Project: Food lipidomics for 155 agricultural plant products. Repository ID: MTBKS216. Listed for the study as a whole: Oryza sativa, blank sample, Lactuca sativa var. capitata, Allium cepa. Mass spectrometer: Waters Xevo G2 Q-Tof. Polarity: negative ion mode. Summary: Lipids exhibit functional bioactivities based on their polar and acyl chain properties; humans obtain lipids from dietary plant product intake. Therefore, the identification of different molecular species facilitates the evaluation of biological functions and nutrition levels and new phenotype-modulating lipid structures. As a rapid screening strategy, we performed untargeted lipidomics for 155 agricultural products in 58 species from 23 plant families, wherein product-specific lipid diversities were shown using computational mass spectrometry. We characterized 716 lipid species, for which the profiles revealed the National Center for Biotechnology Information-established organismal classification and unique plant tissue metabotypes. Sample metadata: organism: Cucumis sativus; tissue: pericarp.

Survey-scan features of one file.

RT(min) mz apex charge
12.52 732.450 2.6e2 -
12.52 142.885 3.4e2 -
12.52 195.814 2.6e2 -
12.53 778.433 2.3e2 -
12.53 300.210 2.1e2 -
12.54 694.458 5.2e2 -
12.54 197.808 3.9e2 -
12.54 144.883 6.4e2 -
12.54 159.979 2.2e2 -
12.54 734.462 2.2e2 -
12.54 692.427 1.9e2 -
12.55 231.934 2.6e2 -
12.55 195.811 3.2e2 -
12.55 201.953 3.1e2 -
12.55 318.712 3.1e2 -
12.55 134.894 2.7e2 -
12.55 219.845 2.6e2 -
12.55 199.804 1.9e2 -
12.56 673.473 2.5e2 -
12.56 756.450 4.9e2 -
12.56 106.041 2.6e2 -
12.57 691.436 7.4e2 1
12.57 697.493 3.1e2 -
12.57 757.442 2.5e2 -
12.57 150.068 2.0e2 -
12.58 695.462 5.9e2 -
12.58 177.865 2.2e2 -
12.60 729.428 2.3e2 -
12.60 322.720 3.7e2 -
12.61 146.966 5.6e2 -
12.61 697.459 2.9e2 -
12.61 189.859 2.1e2 -
12.62 670.453 6.9e2 -
12.63 322.714 3.6e2 -
12.63 692.430 2.5e2 -
12.64 299.202 3.2e2 -
12.64 120.057 2.0e2 -
12.64 732.443 2.2e2 -
12.66 159.978 2.0e2 -
12.67 255.822 2.1e2 -
12.68 195.811 3.6e2 -
12.68 778.432 2.3e2 -
12.68 733.452 2.1e2 -
12.68 134.036 3.8e2 -
12.68 754.439 3.1e2 -
12.68 243.898 3.1e2 -
12.68 124.055 2.9e2 -
12.69 670.443 5.4e2 -
12.69 320.714 2.9e2 -
12.69 121.043 2.2e2 -
12.70 107.026 2.0e2 -
12.71 142.886 3.6e2 -
12.71 131.036 2.1e2 -
12.71 696.471 3.6e2 -
12.72 694.465 6.1e2 -
12.72 144.883 4.3e2 -
12.72 122.036 3.3e2 -
12.72 221.846 2.6e2 -
12.73 734.459 2.3e2 -
12.73 692.444 3.8e2 -
12.73 732.439 2.9e2 -
12.73 123.059 3.1e2 -
12.73 157.931 2.5e2 -
12.74 197.809 2.3e2 -
12.75 158.977 6.8e2 -
12.75 101.937 2.0e2 -
12.75 134.040 1.9e2 -
12.75 324.707 2.9e2 -
12.75 137.038 2.5e2 -
12.76 243.897 4.0e2 -
12.76 187.944 4.0e2 -
12.76 122.037 2.6e2 -
12.76 791.430 2.9e2 -
12.76 136.047 2.2e2 -
12.77 255.824 3.2e2 -
12.77 697.484 3.9e2 -
12.78 219.848 4.6e2 -
12.78 320.714 3.8e2 -
12.78 187.860 2.8e2 -
12.78 187.941 2.4e2 -
12.79 672.463 7.4e2 -
12.79 734.457 3.6e2 -
12.79 732.449 5.6e2 -
12.79 160.844 2.3e2 -
12.79 106.041 2.2e2 -
12.79 767.417 2.0e2 -
12.80 672.474 7.2e2 1
12.80 791.416 3.3e2 -
12.80 231.925 2.7e2 -
12.80 299.203 2.5e2 -
12.80 189.859 2.3e2 -
12.81 670.455 6.7e2 -
12.82 255.823 2.0e2 -
12.82 245.900 1.9e2 -
12.82 694.445 6.2e2 -
12.82 120.058 2.2e2 -
12.82 136.056 2.0e2 -
12.83 124.052 3.1e2 -
12.83 699.515 2.1e2 -
12.83 694.456 6.9e2 -
12.84 219.845 5.7e2 -
12.84 696.479 4.9e2 -
12.84 146.965 6.7e2 -
12.84 692.441 5.1e2 -
12.84 324.715 2.2e2 -
12.84 121.043 2.1e2 -
12.84 106.039 2.3e2 -
12.84 197.812 2.1e2 -
12.84 182.840 1.9e2 -
12.85 100.932 5.6e2 -
12.85 137.012 3.8e2 -
12.86 142.884 2.8e2 -
12.86 159.978 2.3e2 -
12.87 174.951 4.9e2 -
12.87 189.863 2.3e2 -
12.88 320.720 3.6e2 -
12.88 219.848 3.6e2 -
12.88 221.840 2.3e2 -
12.89 134.036 3.8e2 -
12.89 692.441 6.5e2 -
12.89 673.477 3.5e2 -
12.90 243.902 3.7e2 -
12.90 322.712 7.0e2 -
12.90 144.882 3.4e2 -
12.91 221.846 3.3e2 -
12.91 672.472 6.5e2 -
12.91 322.715 4.6e2 -
12.91 191.856 3.6e2 -
12.92 106.041 2.8e2 -
12.92 243.899 2.4e2 -
12.92 144.885 3.2e2 -
12.93 696.483 3.2e2 -
12.93 107.026 2.3e2 -
12.94 182.839 2.3e2 -
12.94 216.878 2.1e2 -
12.95 696.456 3.8e2 -
12.95 136.052 1.9e2 -
12.95 160.843 2.2e2 -
12.96 219.847 5.4e2 -
12.96 320.723 3.7e2 -
12.96 697.488 2.3e2 -
12.96 187.861 2.8e2 -
12.96 324.715 2.2e2 -
12.97 189.009 2.6e2 -
12.99 146.966 5.2e2 -
12.99 148.049 3.0e2 -
12.99 696.473 4.1e2 -
13.00 121.038 2.5e2 -
13.00 141.867 2.4e2 -
13.00 187.943 2.0e2 -
13.00 158.976 2.6e2 -
13.01 107.026 2.1e2 -
13.01 174.957 6.1e2 -
13.02 162.839 4.6e2 -
13.03 182.838 3.1e2 -
13.03 189.861 2.2e2 -
13.03 164.837 2.0e2 -
13.04 693.454 6.2e2 1
13.04 134.865 1.9e2 -
13.04 210.947 2.7e2 -
13.04 304.915 2.6e2 -
13.04 261.898 2.2e2 -
13.04 219.846 4.9e2 -
13.04 692.437 2.3e2 -
13.05 696.476 2.9e2 -
13.05 136.055 2.6e2 -
13.05 695.472 3.8e2 -
13.05 134.039 2.6e2 -
13.05 144.882 2.6e2 -
13.05 142.883 2.6e2 -
13.06 169.876 2.4e2 -
13.06 322.718 3.6e2 -
13.06 106.045 2.3e2 -
13.07 168.886 2.3e2 -
13.07 130.040 4.4e2 -
13.07 160.842 3.3e2 -
13.08 146.965 3.9e2 -
13.08 137.008 3.3e2 -
13.08 180.923 2.6e2 -
13.08 164.834 2.1e2 -
13.08 158.977 2.1e2 -
13.09 694.463 4.3e2 -
13.09 141.868 2.6e2 -
13.09 130.966 2.5e2 -
13.09 693.450 7.1e2 -
13.09 670.454 4.1e2 -
13.10 219.845 6.1e2 -
13.10 187.862 4.7e2 -
13.10 132.865 2.2e2 -
13.11 174.958 4.6e2 -
13.11 107.022 2.1e2 -
13.12 144.884 2.8e2 -
13.12 146.964 2.8e2 -
13.12 132.871 2.7e2 -
13.12 221.845 3.4e2 -
13.13 322.717 3.4e2 -
13.13 189.858 2.6e2 -
13.13 160.844 3.7e2 -
13.13 134.036 3.0e2 -
13.13 694.456 2.5e2 -
13.14 691.430 2.6e2 -
13.14 210.948 2.3e2 -
13.14 219.849 4.6e2 -
13.16 320.714 3.1e2 -
13.16 214.877 2.2e2 -
13.16 134.861 2.1e2 -
13.17 146.963 4.6e2 -
13.17 261.895 3.2e2 -
13.17 141.868 2.6e2 -
13.17 182.840 2.4e2 -
13.17 257.821 2.1e2 -
13.17 189.857 5.0e2 -
13.17 691.442 3.7e2 -
13.18 143.862 3.6e2 -
13.18 145.042 2.0e2 -
13.19 132.867 2.8e2 -
13.19 671.457 3.4e2 -
13.19 197.808 3.0e2 -
13.20 187.858 3.4e2 -
13.20 210.951 3.0e2 -
13.21 261.894 2.9e2 -
13.21 695.468 2.1e2 -
13.21 180.928 3.5e2 -
13.22 121.036 2.5e2 -
13.23 174.956 3.4e2 -
13.23 178.981 2.9e2 -
13.24 141.866 2.3e2 -
13.24 324.713 2.2e2 -
13.25 182.921 2.9e2 -
13.25 693.463 3.6e2 -
13.25 121.040 3.1e2 -
13.26 691.435 2.7e2 -
13.26 174.961 2.0e2 -
13.26 144.882 2.9e2 -
13.27 106.040 3.4e2 -
13.27 136.053 3.1e2 -
13.27 278.744 2.0e2 -
13.27 320.715 4.0e2 -
13.27 160.843 3.5e2 -
13.27 195.814 3.0e2 -
13.28 168.886 3.0e2 -
13.28 214.880 2.8e2 -
13.28 672.476 2.4e2 -
13.28 142.882 2.4e2 -
13.28 206.977 2.2e2 -
13.29 197.812 2.3e2 -
13.29 146.035 2.1e2 -
13.29 174.956 3.5e2 -
13.29 123.057 2.2e2 -
13.30 221.842 4.9e2 -
13.30 671.462 4.4e2 -
13.31 162.840 4.1e2 -
13.31 120.056 2.2e2 -
13.31 322.713 3.6e2 -
13.31 341.051 2.2e2 -
13.32 132.868 6.9e2 -
13.32 180.924 4.8e2 -
13.32 137.010 4.6e2 -
13.32 671.467 2.8e2 -
13.33 255.822 2.9e2 -
13.33 146.965 2.6e2 -
13.33 144.882 2.0e2 -
13.33 278.739 2.2e2 -
13.34 141.868 2.2e2 -
13.34 137.033 2.2e2 -
13.35 148.047 2.0e2 -
13.35 134.865 6.1e2 -
13.35 219.850 4.3e2 -
13.35 160.842 4.0e2 -
13.35 221.842 3.5e2 -
13.35 189.862 3.3e2 -
13.35 243.903 3.1e2 -
13.36 669.453 3.7e2 -
13.37 210.945 3.2e2 -
13.37 322.719 3.0e2 -
13.38 691.425 4.8e2 -
13.38 144.882 2.4e2 -
13.38 143.867 2.2e2 -
13.38 199.808 2.0e2 -
13.39 120.056 3.3e2 -
13.39 278.743 2.4e2 -
13.39 695.474 2.1e2 -
13.39 195.813 3.5e2 -
13.39 136.865 2.5e2 -
13.39 228.977 2.0e2 -
13.40 110.040 2.7e2 -
13.40 695.463 2.0e2 -
13.41 137.012 2.5e2 -
13.41 162.842 4.1e2 -
13.41 189.861 2.8e2 -
13.41 134.861 3.6e2 -
13.42 121.042 1.9e2 -
13.43 210.952 3.0e2 -
13.43 693.460 2.3e2 -
13.43 276.744 3.9e2 -
13.43 255.824 2.6e2 -
13.43 210.949 3.4e2 -
13.43 182.957 2.3e2 -
13.44 669.454 3.3e2 -
13.44 234.768 2.4e2 -
13.44 143.864 1.9e2 -
13.45 162.839 3.2e2 -
13.46 174.959 3.2e2 -
13.46 320.722 2.8e2 -
13.46 203.940 2.0e2 -
13.47 141.869 3.1e2 -
13.47 199.805 3.0e2 -
13.48 106.041 2.4e2 -
13.48 221.843 6.5e2 -
13.48 182.922 5.9e2 -
13.48 232.766 3.9e2 -
13.48 263.891 2.3e2 -
13.48 206.972 1.9e2 -
13.48 121.043 3.7e2 -
13.48 107.024 2.5e2 -
13.50 136.049 2.6e2 -
13.50 168.904 2.4e2 -
13.50 137.008 2.4e2 -
13.50 182.918 2.4e2 -
13.51 669.440 3.9e2 -
13.51 134.866 7.5e2 -
13.51 255.824 3.1e2 -
13.51 142.882 2.9e2 -
13.53 341.053 2.4e2 -
13.53 210.952 3.8e2 -
13.53 144.883 3.2e2 -
13.53 257.823 2.0e2 -
13.54 214.881 2.7e2 -
13.54 168.887 1.9e2 -
13.54 219.847 7.3e2 -
13.54 182.923 4.9e2 -
13.54 221.841 2.3e2 -
13.55 180.926 6.2e2 -
13.55 206.979 2.7e2 -
13.55 320.723 2.7e2 -
13.55 691.433 2.4e2 -
13.56 162.842 6.8e2 -
13.56 121.041 2.7e2 -
13.56 136.863 2.8e2 -
13.56 276.742 2.6e2 -
13.56 197.809 5.7e2 -
13.57 671.464 3.5e2 -
13.57 261.900 2.8e2 -
13.58 243.900 3.1e2 -
13.58 234.767 2.7e2 -
13.58 146.965 3.7e2 -
13.58 142.884 3.1e2 -
13.58 324.717 2.3e2 -
13.59 187.863 6.2e2 -
13.59 256.960 1.9e2 -
13.59 219.850 4.0e2 -
13.59 693.446 2.2e2 -
13.60 160.839 2.4e2 -
13.60 123.059 1.9e2 -
13.61 199.806 5.0e2 -
13.61 221.845 3.9e2 -
13.61 210.899 2.1e2 -
13.61 695.469 3.9e2 -
13.63 197.806 3.8e2 -
13.63 187.859 3.4e2 -
13.63 255.824 2.8e2 -
13.63 174.958 2.0e2 -
13.64 180.844 5.7e2 -
13.64 136.864 3.4e2 -
13.64 106.039 2.0e2 -
13.64 121.043 3.2e2 -
13.64 141.869 2.2e2 -
13.64 669.449 2.0e2 -
13.64 127.052 2.0e2 -
13.65 137.009 3.4e2 -
13.65 210.951 2.9e2 -
13.65 214.884 2.6e2 -
13.65 189.860 3.6e2 -
13.65 261.896 2.3e2 -
13.66 136.051 2.2e2 -
13.68 180.922 4.9e2 -
13.68 219.852 6.0e2 -
13.68 199.805 3.4e2 -
13.68 144.882 2.0e2 -
13.68 320.721 4.1e2 -
13.69 669.458 2.3e2 -
13.70 210.955 5.2e2 -
13.70 693.450 3.0e2 -
13.70 166.907 2.2e2 -
13.71 257.820 3.0e2 -
13.71 124.054 2.2e2 -
13.71 219.847 5.7e2 -
13.71 187.864 5.1e2 -
13.71 206.972 3.8e2 -
13.71 671.465 3.2e2 -
13.71 168.889 3.0e2 -
13.71 162.841 2.9e2 -
13.71 178.979 2.5e2 -
13.72 197.811 6.0e2 -
13.72 134.035 2.2e2 -
13.73 278.732 4.2e2 -
13.73 148.055 2.6e2 -
13.73 100.937 2.2e2 -
13.73 107.026 2.0e2 -
13.74 199.808 2.2e2 -
